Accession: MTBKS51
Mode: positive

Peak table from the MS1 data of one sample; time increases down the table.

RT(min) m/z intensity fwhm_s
14.80 574.524 7.2e1 4
14.80 610.626 4.1e1 4
14.80 394.353 4.0e1 6
14.81 476.425 8.8e1 25
14.81 467.438 8.5e1 11
14.81 556.461 8.0e1 7
14.81 551.534 5.1e1 5
14.81 612.541 5.0e1 10
14.81 460.396 4.7e1 4
14.81 579.560 4.7e1 10
14.81 499.410 4.5e1 4
14.81 664.678 4.4e1 6
14.81 616.465 3.8e1 4
14.82 524.511 8.7e1 18
14.82 445.333 4.4e1 3
14.82 652.652 4.1e1 4
14.82 635.639 3.8e1 4
14.82 482.450 1.6e2 4
14.82 702.544 7.0e1 4
14.82 483.475 5.8e1 7
14.82 422.374 5.5e1 22
14.82 624.639 5.0e1 6
14.82 379.316 4.2e1 5
14.83 495.467 8.6e1 11
14.83 482.399 7.1e1 7
14.83 544.482 6.8e1 9
14.83 616.582 6.4e1 24
14.83 630.593 6.1e1 8
14.83 428.429 5.0e1 18
14.83 446.363 3.8e1 5
14.84 454.438 1.5e2 9
14.84 450.407 8.9e1 22
14.84 586.516 7.7e1 3
14.84 529.438 6.8e1 8
14.84 554.564 6.6e1 8
14.84 523.496 6.0e1 4
14.84 485.397 5.7e1 6
14.84 551.539 5.7e1 6
14.84 434.370 5.5e1 20
14.84 514.437 5.3e1 11
14.84 463.403 5.0e1 3
14.84 447.372 4.4e1 3
14.84 499.402 4.2e1 12
14.84 541.552 4.1e1 5
14.84 241.888 3.9e1 4
14.85 476.429 1.0e2 15
14.85 493.462 7.6e1 5
14.85 474.407 5.0e1 16
14.85 425.382 4.5e1 8
14.85 142.996 4.4e1 19
14.86 534.507 1.0e2 5
14.86 580.575 1.0e2 16
14.86 453.420 7.2e1 18
14.86 469.449 6.6e1 6
14.86 421.356 6.3e1 20
14.86 644.601 5.4e1 5
14.86 409.357 4.1e1 5
14.87 560.518 7.9e1 11
14.87 440.426 7.5e1 5
14.87 647.613 4.4e1 8
14.87 283.288 1.2e2 10
14.87 578.565 1.1e2 3
14.87 558.501 7.5e1 10
14.87 426.412 6.5e1 9
14.87 547.506 5.2e1 7
14.87 575.519 4.8e1 4
14.87 585.496 4.3e1 4
14.87 623.621 3.8e1 9
14.87 256.919 3.7e1 6
14.88 528.427 1.2e2 16
14.88 702.534 7.0e1 4
14.88 540.544 6.4e1 6
14.88 577.549 5.8e1 7
14.88 595.583 5.7e1 7
14.88 610.632 4.8e1 5
14.88 501.419 4.1e1 10
14.88 616.470 4.1e1 5
14.88 420.356 4.1e1 13
14.88 652.663 4.0e1 6
14.89 544.490 7.8e1 8
14.89 571.471 6.9e1 8
14.89 448.385 5.2e1 5
14.89 459.356 5.2e1 8
14.89 485.385 4.4e1 3
14.90 505.454 7.6e1 10
14.90 450.407 7.4e1 4
14.90 650.657 6.1e1 8
14.90 439.401 5.5e1 14
14.90 515.445 4.3e1 5
14.91 578.558 1.0e2 11
14.91 604.583 1.0e2 5
14.91 632.606 7.6e1 7
14.91 537.507 6.3e1 5
14.91 525.525 4.7e1 6
14.91 559.491 4.7e1 4
14.91 245.888 4.5e1 9
14.91 149.029 4.1e1 16
14.91 158.970 3.7e1 6
14.91 174.962 3.5e1 16
14.92 554.555 7.2e1 4
14.92 549.521 5.8e1 3
14.92 572.519 5.5e1 5
14.92 557.481 5.4e1 8
14.92 662.658 5.1e1 7
14.92 286.918 3.7e1 7
14.93 552.545 1.2e2 18
14.93 606.595 1.0e2 18
14.93 469.459 7.7e1 6
14.93 746.555 5.9e1 8
14.93 448.396 7.2e1 5
14.93 702.543 7.0e1 5
14.93 487.391 5.6e1 5
14.93 511.492 4.9e1 5
14.93 660.643 4.8e1 11
14.93 394.347 4.2e1 4
14.93 609.623 4.2e1 6
14.93 642.605 4.1e1 6
14.93 489.434 3.8e1 5
14.93 457.463 3.6e1 6
14.94 454.429 1.6e2 3
14.94 579.565 5.6e1 8
14.94 591.565 4.8e1 8
14.95 634.626 6.7e1 7
14.95 412.394 5.0e1 6
14.96 493.457 9.6e1 22
14.96 512.425 8.7e1 5
14.96 584.492 7.0e1 7
14.96 596.606 6.4e1 7
14.96 537.518 6.0e1 4
14.96 527.442 5.7e1 9
14.96 145.959 5.0e1 10
14.96 649.635 4.8e1 8
14.96 603.569 4.7e1 8
14.97 491.446 7.6e1 5
14.97 455.436 7.3e1 13
14.97 567.558 6.0e1 12
14.97 664.663 5.4e1 8
14.97 401.298 4.8e1 6
14.97 283.284 4.7e1 8
14.97 559.506 4.6e1 11
14.97 443.335 4.0e1 6
14.97 391.298 3.9e1 4
14.97 499.509 3.7e1 12
14.98 556.471 1.0e2 9
14.98 540.456 8.3e1 7
14.98 554.563 7.3e1 5
14.98 579.555 6.8e1 2
14.98 595.605 4.9e1 5
14.98 716.560 4.1e1 3
14.98 651.656 3.9e1 5
14.98 483.475 9.7e1 5
14.98 469.452 8.9e1 3
14.98 517.460 7.4e1 5
14.98 486.404 5.0e1 12
14.98 443.345 4.7e1 5
14.98 658.625 3.7e1 3
14.99 562.534 1.3e2 21
14.99 516.452 9.2e1 5
14.99 616.587 7.5e1 4
14.99 497.483 7.0e1 7
14.99 423.358 5.4e1 3
14.99 790.582 5.0e1 11
15.00 540.544 8.4e1 6
15.00 426.406 6.6e1 6
15.00 408.365 6.3e1 17
15.00 513.426 6.0e1 6
15.00 623.626 5.4e1 9
15.00 621.612 5.4e1 12
15.00 610.631 4.9e1 4
15.00 768.553 4.5e1 7
15.00 377.328 3.5e1 10
15.00 472.388 3.5e1 4
15.01 438.394 1.2e2 6
15.01 410.360 1.0e2 28
15.01 551.522 9.4e1 3
15.01 581.568 8.2e1 5
15.01 445.332 7.1e1 8
15.01 485.392 5.9e1 4
15.01 525.516 5.6e1 10
15.01 245.884 5.3e1 5
15.01 457.459 4.6e1 14
15.02 507.472 1.1e2 19
15.02 577.556 7.2e1 3
15.02 489.422 7.1e1 4
15.02 512.522 7.1e1 4
15.02 543.458 6.8e1 6
15.02 366.327 6.8e1 15
15.02 455.445 5.8e1 5
15.02 746.564 5.8e1 8
15.02 475.407 5.7e1 33
15.02 599.498 4.9e1 13
15.02 703.543 4.7e1 8
15.02 286.912 4.5e1 6
15.02 471.469 4.4e1 8
15.03 509.484 1.1e2 11
15.03 467.443 9.4e1 5
15.03 622.618 9.2e1 11
15.03 498.497 8.4e1 3
15.03 512.412 7.1e1 6
15.03 557.471 6.4e1 7
